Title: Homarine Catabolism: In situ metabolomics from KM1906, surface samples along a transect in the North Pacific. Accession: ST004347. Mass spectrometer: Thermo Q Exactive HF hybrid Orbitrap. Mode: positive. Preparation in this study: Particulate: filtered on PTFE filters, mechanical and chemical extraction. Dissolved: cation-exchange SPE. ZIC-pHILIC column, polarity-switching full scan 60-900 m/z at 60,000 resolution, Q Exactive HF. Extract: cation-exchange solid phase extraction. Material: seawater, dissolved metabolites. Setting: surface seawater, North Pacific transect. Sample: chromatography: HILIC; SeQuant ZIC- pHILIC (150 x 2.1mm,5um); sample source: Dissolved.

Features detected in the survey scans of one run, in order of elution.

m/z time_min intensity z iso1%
237.185 1.65 4.1e4 - -
249.170 1.65 3.9e4 - -
354.099 1.65 3.9e4 - -
274.165 1.65 3.3e4 - -
391.961 1.65 3.3e4 - -
269.175 1.65 3.1e4 - -
300.253 1.65 2.9e4 - -
396.916 1.65 2.9e4 - -
168.110 1.65 2.7e4 - -
309.227 1.65 2.6e4 - -
99.045 1.65 2.5e4 - -
227.336 1.65 2.2e4 - -
142.004 1.65 1.9e4 - -
177.149 1.67 1.1e5 - -
186.113 1.67 9.4e4 - -
230.175 1.67 9.1e4 - -
195.138 1.67 8.9e4 - -
346.223 1.67 7.5e4 - -
252.217 1.67 6.6e4 - -
261.121 1.67 6.3e4 - -
250.051 1.67 6.3e4 - -
228.160 1.67 6.2e4 - -
217.089 1.67 6.2e4 - -
172.170 1.67 5.9e4 - -
266.196 1.67 5.4e4 - -
238.165 1.67 5.3e4 - -
155.047 1.67 5.1e4 - -
280.212 1.67 4.7e4 - -
237.091 1.67 4.4e4 - -
287.179 1.67 3.5e4 - -
300.160 1.67 3.5e4 - -
254.175 1.67 3.3e4 - -
211.169 1.67 3.2e4 - -
474.894 1.67 3.1e4 - -
314.233 1.67 2.9e4 - -
260.222 1.67 2.7e4 - -
198.128 1.67 2.5e4 - -
223.133 1.67 2.3e4 - -
200.128 1.68 1.0e5 - -
255.159 1.68 9.9e4 - -
229.073 1.68 6.4e4 - -
235.169 1.68 6.2e4 - -
221.138 1.68 4.4e4 - -
221.154 1.68 4.4e4 - -
216.123 1.68 3.8e4 - -
223.169 1.68 3.8e4 - -
286.202 1.68 3.7e4 - -
296.243 1.68 3.4e4 - -
77.039 1.68 3.4e4 - -
215.164 1.68 3.1e4 - -
151.075 1.68 3.1e4 - -
179.143 1.68 2.7e4 - -
219.174 1.68 2.4e4 - -
262.165 1.70 1.1e5 - -
362.170 1.70 5.2e4 - -
225.149 1.70 4.7e4 - -
155.070 1.70 4.6e4 - -
255.102 1.70 4.5e4 - -
170.154 1.70 4.4e4 - -
214.144 1.70 4.3e4 - -
206.139 1.70 4.2e4 - -
237.148 1.70 3.7e4 - -
246.207 1.70 3.4e4 - -
298.238 1.70 3.4e4 - -
353.936 1.70 3.3e4 - -
272.222 1.70 2.8e4 - -
276.181 1.70 2.8e4 - -
256.191 1.70 2.7e4 - -
177.091 1.70 2.7e4 - -
177.112 1.71 9.6e4 - -
183.138 1.71 9.2e4 - -
148.097 1.71 8.7e4 - -
91.042 1.71 5.9e4 - -
274.201 1.71 5.8e4 - -
186.091 1.71 5.4e4 - -
199.169 1.71 5.2e4 - -
129.091 1.71 4.5e4 - -
232.191 1.71 4.4e4 - -
268.212 1.71 4.1e4 - -
288.217 1.71 3.9e4 - -
229.144 1.71 3.9e4 - -
151.097 1.71 3.8e4 - -
135.081 1.71 2.8e4 - -
137.133 1.71 2.3e4 - -
224.149 1.71 2.2e4 - -
174.113 1.73 6.4e4 - -
233.079 1.73 5.5e4 - -
179.107 1.73 4.3e4 - -
262.201 1.73 2.8e4 - -
231.159 1.73 2.7e4 - -
209.154 1.74 7.6e4 - -
178.123 1.74 6.8e4 - -
223.096 1.74 6.7e4 - -
197.117 1.74 6.2e4 - -
157.086 1.74 5.7e4 - -
145.122 1.74 5.3e4 - -
159.031 1.74 4.0e4 - -
249.160 1.74 4.0e4 - -
113.060 1.74 3.7e4 - -
260.186 1.74 3.6e4 - -
187.126 1.74 3.4e4 - -
206.118 1.74 3.4e4 - -
227.331 1.74 3.3e4 - -
268.155 1.74 3.2e4 - -
174.149 1.74 3.0e4 - -
178.986 1.74 2.8e4 - -
316.248 1.76 6.6e4 - -
227.164 1.76 5.8e4 - -
137.096 1.76 5.4e4 - -
127.112 1.76 4.8e4 - -
120.081 1.76 4.8e4 - -
145.134 1.76 4.2e4 - -
133.101 1.76 4.0e4 - -
228.232 1.76 4.0e4 - -
172.146 1.76 3.7e4 - -
257.186 1.76 3.6e4 - -
290.233 1.76 3.5e4 - -
84.057 1.76 3.4e4 - -
193.002 1.76 3.1e4 - -
208.170 1.76 2.9e4 - -
173.129 1.76 2.1e4 - -
75.094 1.76 2.0e4 - -
150.091 1.78 1.0e5 - -
237.170 1.78 8.8e4 - -
164.107 1.78 6.7e4 - -
218.139 1.78 6.0e4 - -
303.174 1.78 4.7e4 - -
69.045 1.78 4.7e4 - -
177.128 1.78 4.4e4 - -
192.102 1.78 4.0e4 - -
194.175 1.78 4.0e4 - -
217.159 1.78 3.6e4 - -
181.086 1.78 3.5e4 - -
248.164 1.78 3.2e4 - -
99.081 1.78 2.8e4 - -
72.045 1.78 2.7e4 - -
224.165 1.78 2.6e4 - -
150.027 1.78 2.2e4 - -
243.159 1.78 2.2e4 - -
111.067 1.79 4.1e4 - -
148.112 1.79 4.1e4 - -
106.066 1.79 3.5e4 - -
107.061 1.79 3.5e4 - -
232.155 1.79 3.2e4 - -
232.081 1.79 3.1e4 - -
84.058 1.79 2.8e4 - -
139.018 1.79 2.7e4 - -
154.123 1.81 8.7e4 - -
286.053 1.81 8.7e4 - -
105.070 1.81 5.2e4 - -
241.228 1.81 5.2e4 - -
300.169 1.81 4.8e4 - -
332.186 1.81 3.0e4 - -
264.160 1.81 2.5e4 - -
141.091 1.82 1.1e5 - -
367.332 1.82 8.5e4 - -
258.170 1.82 7.8e4 - -
137.107 1.82 5.3e4 - -
432.281 1.82 5.1e4 - -
120.056 1.82 4.4e4 - -
213.113 1.82 3.9e4 - -
195.102 1.82 3.1e4 - -
332.220 1.84 9.4e4 - -
153.128 1.84 4.7e4 - -
173.117 1.84 3.2e4 - -
204.160 1.84 3.2e4 - -
183.149 1.84 3.0e4 - -
304.248 1.84 2.8e4 - -
215.053 1.84 2.2e4 - -
230.140 1.85 9.9e4 - -
182.118 1.85 9.4e4 - -
186.149 1.85 8.5e4 - -
171.138 1.85 7.1e4 - -
166.123 1.85 6.3e4 - -
176.107 1.85 4.9e4 - -
165.102 1.85 4.3e4 - -
315.301 1.85 3.8e4 - -
133.084 1.85 3.7e4 - -
138.055 1.85 3.7e4 - -
290.196 1.85 3.5e4 - -
161.060 1.85 2.6e4 - -
121.101 1.87 1.0e5 - -
218.175 1.87 8.7e4 - -
369.135 1.87 7.0e4 - -
286.117 1.87 5.6e4 - -
158.097 1.87 5.1e4 - -
127.076 1.87 5.1e4 - -
348.248 1.87 5.0e4 - -
223.154 1.87 4.5e4 - -
146.118 1.87 4.2e4 - -
342.107 1.87 4.1e4 - -
208.133 1.87 4.0e4 - -
81.071 1.87 3.9e4 - -
71.050 1.87 2.8e4 - -
134.090 1.88 1.0e5 - -
162.091 1.88 8.6e4 - -
237.196 1.88 5.3e4 - -
242.045 1.88 4.6e4 - -
103.076 1.88 4.4e4 - -
285.150 1.88 3.9e4 - -
